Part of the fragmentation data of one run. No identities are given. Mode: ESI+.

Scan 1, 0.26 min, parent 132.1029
72.0832; 527
84.0827; 10000
85.0827; 1337
95.0274; 533
97.0123; 662
112.0222; 3040
123.0801; 986
132.1029; 4368

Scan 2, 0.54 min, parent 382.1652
84.9611; 852
102.9712; 112
138.0235; 584
156.0345; 1106
174.0446; 817
184.0284; 9336
185.0320; 582
192.0577; 430
202.0393; 10000
203.0425; 652
204.0421; 145
220.0497; 3706
221.0555; 295
237.0920; 117
248.1429; 102
255.1035; 281
283.0969; 1553
284.1020; 303
301.1060; 501

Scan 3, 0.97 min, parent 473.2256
116.0706; 955
117.0743; 159
120.0459; 204
122.0619; 187
133.0773; 191
142.1259; 153
145.0961; 120
161.0714; 167
166.0489; 129
187.1436; 319
195.0778; 4675
196.0794; 559
201.0879; 151
213.0850; 498
215.1409; 204
223.0719; 10000
224.0753; 1063
225.0822; 120
230.1142; 123
242.0818; 123
260.1421; 220
261.1462; 165
272.1598; 123
290.1434; 118
294.1451; 685
295.1456; 163
322.1405; 624
323.1356; 210
429.1642; 118

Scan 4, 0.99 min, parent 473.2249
72.0827; 217
110.0720; 145
116.0722; 1230
122.0608; 319
133.0755; 340
161.0752; 270
166.0527; 304
175.1196; 144
195.0774; 5356
196.0803; 911
197.0856; 201
213.0864; 334
215.1446; 147
223.0724; 10000
224.0751; 1311
232.1457; 249
241.0850; 291
242.0786; 133
260.1402; 217
294.1440; 1321
295.1456; 192
322.1390; 746
323.1392; 148

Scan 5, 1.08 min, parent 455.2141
116.0736; 853
132.0677; 978
149.0711; 512
166.0579; 859
167.0848; 775
195.0775; 5264
196.0736; 564
223.0724; 10000
224.0750; 1089
294.1502; 591

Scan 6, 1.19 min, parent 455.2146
70.0693; 177
72.0825; 157
116.0716; 1573
144.0809; 417
149.0697; 263
151.0876; 219
152.0847; 155
161.0728; 261
166.0504; 429
167.0826; 287
171.1145; 179
177.0682; 155
179.0771; 223
195.0771; 8389
196.0798; 957
213.0888; 479
223.0716; 10000
224.0755; 845
232.1426; 217
241.0841; 207
294.1451; 1202
322.1399; 502

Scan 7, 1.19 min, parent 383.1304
127.0080; 203
130.0664; 495
143.0826; 285
144.0817; 474
159.0925; 740
221.0144; 4248
222.0179; 323
223.0292; 10000
224.0338; 1083
225.0286; 3335
226.0287; 353
239.0245; 1300
241.0389; 2222
243.0394; 624

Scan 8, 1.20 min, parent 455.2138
116.0706; 1752
120.0442; 163
122.0608; 366
128.0707; 175
133.0750; 261
157.0986; 186
161.0740; 295
166.0493; 439
167.0835; 272
179.0829; 340
195.0778; 8667
196.0787; 1057
197.0861; 235
213.0878; 471
214.0855; 216
223.0721; 10000
224.0753; 1749
225.0773; 255
232.1450; 210
294.1455; 815
295.1527; 167
322.1396; 1035
323.1460; 214

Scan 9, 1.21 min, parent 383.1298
130.0657; 419
144.0806; 565
159.0935; 801
166.0851; 236
221.0143; 3711
222.0245; 215
223.0288; 10000
224.0310; 1543
225.0269; 3230
226.0292; 261
239.0245; 1837
241.0384; 1263
243.0373; 736

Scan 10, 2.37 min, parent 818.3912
136.0765; 1197
227.1105; 397
231.1328; 809
233.1309; 1589
261.1238; 1509
328.1503; 922
558.2782; 4939
559.2761; 903
588.2642; 587
622.0368; 407
655.3422; 2109
656.3361; 1202
818.3956; 10000

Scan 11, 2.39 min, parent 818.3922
70.0665; 662
136.0765; 1830
231.1341; 1475
233.1298; 1661
261.1225; 2159
328.1521; 1182
374.1776; 785
425.2206; 388
540.2598; 520
558.2779; 5278
559.2815; 1648
588.2601; 762
655.3335; 2756
656.3355; 616
818.3897; 10000

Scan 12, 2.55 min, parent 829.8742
70.0672; 492
86.0633; 1042
185.1262; 524
209.0770; 595
231.1339; 10000
232.1393; 925
470.2202; 764
471.2189; 783
485.1710; 569
540.2698; 641
558.2739; 1282
582.2557; 505
637.3359; 783
655.3362; 1417
748.8467; 511
749.3461; 1113
749.8366; 1113

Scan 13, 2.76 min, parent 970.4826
173.0915; 421
213.1616; 463
301.1170; 693
327.2040; 432
399.2261; 634
400.1847; 660
416.1426; 979
470.1547; 614
472.2030; 630
487.1775; 1052
498.2927; 469
513.2694; 887
558.2540; 440
569.2233; 1398
585.2900; 499
586.2481; 2145
587.2554; 496
600.2653; 562
628.2957; 531
668.2907; 605
671.3325; 776
681.3175; 649
682.3093; 1622
683.3082; 535
685.3156; 1025
699.3306; 4429
700.3339; 1312
770.4072; 834
771.4042; 539
780.3843; 721
781.3761; 1777
782.3747; 956
798.3997; 10000
799.4026; 4026
800.4004; 1142
970.4864; 2778

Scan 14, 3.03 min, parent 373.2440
69.0694; 191
70.0740; 214
75.0529; 139
84.0458; 209
86.0977; 9102
87.1001; 686
102.0572; 346
110.0701; 216
114.0908; 223
116.0714; 148
120.0584; 140
120.0813; 146
129.0630; 191
129.1047; 347
132.1026; 2021
133.1015; 166
142.1258; 171
143.1183; 2737
153.0663; 144
157.1333; 10000
158.1360; 675
171.1119; 749
173.1306; 185
185.1303; 1190
186.1297; 227
189.1232; 1537
190.1285; 229
197.1282; 308
210.0939; 149
215.1358; 358
241.0750; 151
242.1525; 398
243.1599; 137
302.2054; 265
312.1938; 734
315.1674; 247

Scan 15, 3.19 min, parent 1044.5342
173.0916; 349
189.0857; 162
226.1213; 193
233.1641; 216
261.1640; 399
300.1715; 311
323.1742; 322
360.2212; 197
414.2369; 164
428.2350; 210
429.2390; 338
442.1919; 164
452.2190; 278
453.2177; 160
457.2882; 259
491.2060; 218
539.2520; 438
588.2614; 390
685.2101; 274
685.3159; 10000
686.2105; 216
686.3193; 3567
687.3148; 984
688.3284; 293
712.3497; 162
748.3508; 286
749.3530; 162
784.3745; 311
785.3719; 172
811.4216; 218
829.3760; 351
898.4622; 197
942.4744; 226
1030.4695; 235
1042.4910; 189
1044.5349; 3567

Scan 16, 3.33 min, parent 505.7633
70.0673; 190
84.0829; 147
86.0991; 195
103.0560; 271
110.0727; 190
120.0816; 3994
121.0839; 461
129.1015; 169
130.0883; 153
136.0767; 162
147.1130; 368
166.0840; 152
171.1125; 161
173.1296; 190
187.1062; 169
187.1421; 152
199.0736; 142
199.1060; 465
200.1124; 139
201.1240; 189
205.0966; 145
215.1402; 551
227.1030; 412
249.1250; 416
255.0651; 10000
256.0675; 1530
257.0688; 240
258.1454; 527
267.1495; 853
276.1599; 221
277.1157; 332
326.1760; 171
373.2078; 1080
374.2093; 233
456.2453; 243
474.2505; 171

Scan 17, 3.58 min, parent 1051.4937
173.0935; 1465
201.0875; 2219
202.0902; 754
230.1112; 900
244.0926; 2397
312.1532; 839
314.1713; 1973
345.1480; 989
355.1322; 1202
357.1771; 1906
373.1458; 855
383.1913; 1012
399.1558; 1000
401.2019; 1610
429.2036; 1057
440.2201; 844
460.1682; 2510
486.2177; 1124
504.2448; 827
512.2332; 1493
522.2607; 1934
530.2518; 771
531.2673; 967
573.2528; 2861
574.2665; 917
651.2962; 1107
658.3087; 1073
659.3120; 967
773.3284; 5635
774.3348; 2319
858.4282; 906
868.3990; 1140
886.4144; 5947
887.4214; 2343
888.4349; 1292
1051.4905; 10000

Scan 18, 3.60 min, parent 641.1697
86.0988; 497
101.0729; 118
131.1164; 232
153.0543; 111
157.1322; 293
167.0709; 2472
168.0738; 218
177.0565; 158
181.0495; 10000
182.0530; 834
185.1283; 627
199.1810; 121
200.1395; 297
209.0806; 2238
210.0839; 240
225.1246; 115
228.1334; 187
242.1506; 1008
251.0911; 115
253.1925; 133
298.2095; 263
299.2141; 150
315.2415; 157
316.2473; 101
327.2047; 284
328.1903; 132
341.2194; 133
345.2132; 290
412.2596; 115
426.2694; 500
427.2725; 134
497.3351; 131
525.3340; 254
526.3346; 123

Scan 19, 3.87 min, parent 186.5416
91.0525; 446
108.0192; 320
118.0405; 860
119.0507; 446
137.0222; 828
138.0124; 414
141.0690; 462
147.0108; 2974
152.0636; 1379
153.0664; 540
155.0478; 312
156.0157; 3010
160.0296; 767
165.0217; 5513
166.0256; 487
174.0256; 10000
175.0360; 349
181.0631; 1907
182.0729; 333
183.0324; 994

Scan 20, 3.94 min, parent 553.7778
70.0668; 645
86.0980; 519
110.0730; 2627
111.0783; 506
115.0880; 586
120.0831; 1664
142.1256; 1038
155.0769; 772
169.1358; 745
177.0893; 546
181.0444; 978
187.1443; 10000
209.1052; 918
213.1611; 805
215.1391; 2169
243.1329; 825
249.1005; 925
267.1096; 1591
277.1223; 599
338.1469; 506
369.1758; 665
374.1817; 1298
388.1419; 565
411.2465; 519
457.2240; 599
485.2136; 506
492.1656; 712
527.2521; 858

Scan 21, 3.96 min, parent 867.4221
70.0664; 314
120.0823; 2294
121.0832; 504
169.0976; 424
199.1100; 1577
227.1048; 5010
228.1078; 359
244.1264; 418
247.1075; 338
277.1168; 361
279.1718; 2097
280.1705; 353
292.1300; 2654
293.1343; 616
298.1453; 688
335.1714; 288
363.1667; 1434
364.1682; 436
374.1709; 2778
375.1759; 538
408.2106; 405
437.1823; 585
445.2130; 540
460.2138; 621
487.2494; 405
505.2655; 10000
506.2705; 2393
576.3026; 1403
577.3093; 798
589.2661; 676
590.2629; 434
708.3494; 405
736.3287; 1266
737.3393; 364
849.4105; 296
867.4224; 2964

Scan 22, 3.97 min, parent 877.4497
70.0678; 319
183.1121; 318
201.1223; 698
205.0960; 316
231.0999; 306
243.1340; 577
252.1374; 359
279.1346; 2321
280.1378; 296
302.1504; 10000
303.1535; 1931
312.1554; 1996
323.2085; 707
330.1656; 2114
344.1827; 1205
351.2038; 1248
415.2564; 803
425.2381; 288
433.1909; 969
434.1905; 377
443.2482; 2634
444.2594; 534
445.2514; 290
461.2080; 567
475.2213; 756
476.2206; 293
481.2671; 425
498.2928; 864
546.2961; 721
556.2805; 943
574.2875; 2524
575.2932; 839
629.3301; 1821
630.3336; 875
671.3492; 252
875.4243; 631

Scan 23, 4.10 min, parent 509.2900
85.0303; 1984
86.0975; 367
116.0738; 297
120.0822; 657
121.1005; 429
126.0226; 3540
129.0919; 294
144.1021; 1383
157.1207; 367
162.1122; 574
177.1636; 1218
187.1489; 439
194.1919; 294
195.1765; 726
196.1776; 340
199.1773; 423
223.1714; 604
233.1679; 432
240.1989; 360
241.1326; 284
241.1789; 1089
259.1901; 1892
260.1966; 416
261.1603; 426
297.2054; 875
325.2061; 651
330.1737; 1838
331.1754; 495
343.2135; 360
348.1865; 818
383.2932; 1198
384.2751; 10000
385.2776; 1849
491.3218; 291
507.3195; 310
509.2881; 9297

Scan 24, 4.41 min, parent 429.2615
197.0818; 395
203.1435; 426
209.1301; 510
349.1663; 442
353.2451; 1050
391.1964; 421
427.2155; 515
429.2605; 10000

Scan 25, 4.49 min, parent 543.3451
128.1063; 167
184.0740; 351
245.1928; 175
339.2712; 269
410.3419; 2959
411.3476; 851
412.3471; 233
425.1757; 197
427.3698; 10000
428.3723; 3384
429.3817; 550
445.3780; 6753
446.3804; 2147
447.3894; 496
463.2291; 180
463.3885; 231
464.3961; 167

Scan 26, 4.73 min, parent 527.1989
107.0885; 502
163.1114; 469
247.1750; 446
285.1158; 474
355.2632; 1908
393.2120; 6528
394.2175; 1584
395.2217; 597
411.2218; 10000
412.2241; 4185
413.2266; 1295
413.2649; 1295
415.2330; 597
429.2336; 7456
430.2399; 1897
447.2419; 2756
448.2434; 1367
465.2543; 2003
466.2515; 641
491.1763; 1875
492.1861; 977
493.1905; 446
509.1873; 4822
510.1950; 815
527.1989; 9097

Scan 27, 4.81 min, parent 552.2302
85.0303; 405
133.1026; 366
144.1019; 390
147.1192; 542
201.1648; 486
337.1697; 337
355.2661; 491
357.2769; 357
393.2137; 908
395.2281; 7847
396.2310; 1543
397.2334; 476
399.1103; 357
411.2057; 947
412.2214; 581
413.1925; 521
413.2394; 10000
414.2444; 2284
415.2416; 471
426.3242; 2001
429.2321; 798
431.2455; 3623
432.2493; 854
447.2417; 616
491.1702; 459
493.1934; 6353
494.1952; 2329
495.1909; 593
509.1874; 375
510.2070; 375
511.2020; 4978
512.2056; 1781
513.2031; 366
529.2258; 581
530.2144; 325
549.3538; 551

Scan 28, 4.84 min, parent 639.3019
209.1289; 1309
275.1415; 554
287.1441; 785
288.1481; 688
289.1552; 919
294.0945; 627
301.1552; 9653
302.1611; 1418
303.1299; 578
321.1341; 597
328.1369; 1315
329.1487; 2301
330.1554; 846
371.1585; 797
383.1639; 499
385.1774; 1151
401.1709; 1527
411.1589; 602
413.1659; 1193
429.1666; 10000
430.1699; 3511
431.1801; 6499
432.1823; 1351
447.2368; 615
516.2345; 5029
517.2366; 1163
519.2642; 560
591.2828; 2988
592.2838; 597
621.3008; 840
639.2969; 4285

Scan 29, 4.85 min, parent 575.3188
157.1000; 416
159.1179; 410
166.0884; 453
199.1485; 529
285.0791; 540
301.1547; 659
434.1568; 556
450.1506; 977
451.1573; 491
520.3058; 2056
521.3151; 1727
575.3228; 10000

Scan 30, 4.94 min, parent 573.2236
142.9373; 332
166.0865; 3669
167.0885; 344
180.1008; 353
283.0248; 259
283.0610; 2362
284.0663; 519
285.0655; 224
329.0914; 350
337.2525; 259
342.0967; 277
430.1269; 248
432.1384; 297
448.1396; 10000
449.1461; 5923
450.1558; 4944
451.1604; 522
452.1611; 239
511.2069; 242
524.1863; 222
529.2092; 230
571.2661; 467
573.2220; 1085

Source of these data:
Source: Acinonyx jubatus
Acquired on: maXis
Material: feces
Health: healthy
Treatment: Special Beef diet
Title: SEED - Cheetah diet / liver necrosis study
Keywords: cheetah, liver, diet, food, fecal
